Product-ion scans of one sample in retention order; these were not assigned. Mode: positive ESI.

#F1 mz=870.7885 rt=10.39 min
dominant, above 30% of base peak: 226.9506. intermediate, 10-30%: 158.9647,200.9559,326.9040,362.9306. minor, below 10%: 161.0096,216.9202,227.9517,258.9054,260.9495,262.9354,268.9635,269.9663,270.9723,294.9375,336.9361,352.9001,363.9630,394.8813,396.8634,404.9037,420.8926,430.9125,459.9978,463.1888,472.8969,498.8938,702.8757,867.6831,868.7236.

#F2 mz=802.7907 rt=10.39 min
dominant, above 30% of base peak: 226.9490. intermediate, 10-30%: 158.9627,200.9510,362.9289. minor, below 10%: 120.9828,134.9662,135.0004,175.0270,183.2236,216.9194,218.9215,226.8761,227.9386,262.2587,270.9825,294.9415,329.9474,336.9223,342.9126,355.9514,362.8845,392.8870,396.9258,430.8990,465.2154,467.0059,498.9185,632.7437,800.7579.

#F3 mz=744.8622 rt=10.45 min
dominant, above 30% of base peak: 200.9523,226.9503,270.9749. intermediate, 10-30%: 135.0003,201.9576,216.9122,216.9334,336.8943,336.9297. minor, below 10%: 158.9719,200.8738,218.9165,268.9373,339.0275,362.9241,379.9203,404.9195,406.9547,463.2174,472.9137,491.8618.

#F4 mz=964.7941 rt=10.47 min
dominant, above 30% of base peak: 216.9246,226.9509,420.8844. intermediate, 10-30%: 200.9569,227.9487,270.9700,352.8954,354.8983,362.9026,362.9284,430.9180,488.8586. minor, below 10%: 135.0046,158.9483,158.9654,176.0683,216.8890,226.8987,284.9030,292.9686,294.9387,336.9329,352.8233,355.0310,404.8760,420.8303,421.9067,422.8716,422.9093,498.9026,516.9500,540.8702,692.8428,752.8649,882.9156,961.7327.

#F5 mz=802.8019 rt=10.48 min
dominant, above 30% of base peak: 158.9651,200.9517,226.9513. intermediate, 10-30%: 270.9789,294.9423,362.9304,430.9003. minor, below 10%: 107.9606,134.9833,158.9418,159.9626,184.0658,190.9247,216.9236,218.9196,227.9479,260.9334,268.9507,269.9890,294.9166,326.9001,328.8846,336.9318,343.9027,462.8761,489.1495,596.9487.

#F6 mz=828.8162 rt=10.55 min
dominant, above 30% of base peak: 216.9227,226.9511. intermediate, 10-30%: 158.9642,218.9180,294.9417,352.8796,362.9257,420.8831. minor, below 10%: 135.0045,200.9503,241.0372,244.0732,324.2592,324.8980,325.2116,354.9045,368.1992,404.9272,416.9754,430.8394,430.9155,442.9474,488.8687,498.2405,540.8616,605.1427,692.5974,828.8240.

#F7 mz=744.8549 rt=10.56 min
dominant, above 30% of base peak: 200.9510,226.9504,336.9270. intermediate, 10-30%: 135.0018,158.9640,270.9780,404.9170,472.8947. minor, below 10%: 176.0673,190.9165,204.9557,216.9218,226.9168,255.9813,267.0976,268.9605,280.9948,336.8819,338.9379,379.8692,430.9316,589.8228,741.6026,742.6492.

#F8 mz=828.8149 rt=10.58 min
dominant, above 30% of base peak: 216.9221,226.9495. intermediate, 10-30%: 158.9635,218.9183,352.8997,420.8812. minor, below 10%: 184.0806,200.9569,226.9158,227.9472,270.9820,286.9069,294.9460,323.2717,353.8979,354.8997,356.0781,362.8687,362.9242,421.9000,422.8622,424.0402,484.9573,488.8366,691.5112,691.6176,692.6132,806.7346,826.8095.

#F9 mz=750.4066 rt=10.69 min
dominant, above 30% of base peak: 226.9522,709.3743,710.3903,711.3777. intermediate, 10-30%: 135.0003,158.9672,216.9190,270.9771,693.3597,711.3198,712.3835. minor, below 10%: 200.9473,208.8899,272.9769,352.8974,362.9145,487.9848,709.1938,710.2039,712.3357.

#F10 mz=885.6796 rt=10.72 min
dominant, above 30% of base peak: 226.9495,885.6684. intermediate, 10-30%: 216.9223,270.9636,294.9388,362.9229. minor, below 10%: 134.9954,158.9575,200.9170,200.9554,271.0994,272.1044,352.8835,354.8784,406.9570,430.9065,474.9273,545.0114,883.7640.

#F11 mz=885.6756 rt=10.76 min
dominant, above 30% of base peak: 885.6755. intermediate, 10-30%: 226.9514,270.9751. minor, below 10%: 135.0030,136.1040,158.9600,200.9538,216.9270,218.0684,218.9210,257.0741,296.9805,302.8531,310.9323,336.9123,340.1500,352.8894,356.0670,362.9364,379.9205,408.2291,410.8417,488.8943,530.6464,558.8453,650.4703,883.7578.

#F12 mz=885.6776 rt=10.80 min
dominant, above 30% of base peak: 885.6737. intermediate, 10-30%: 226.9503. minor, below 10%: 135.0022,136.0099,158.9678,176.0689,216.9236,218.9249,244.9804,269.9843,270.9747,294.9354,336.9287,341.8640,342.8747,352.8845,362.9314,405.9206,406.9620,410.8625,417.9876,420.8842,430.8911,474.9432,476.9649,544.3406,610.9105,817.8087,882.7292,883.8267.

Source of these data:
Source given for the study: animalia
Mass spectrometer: maXis
Preparation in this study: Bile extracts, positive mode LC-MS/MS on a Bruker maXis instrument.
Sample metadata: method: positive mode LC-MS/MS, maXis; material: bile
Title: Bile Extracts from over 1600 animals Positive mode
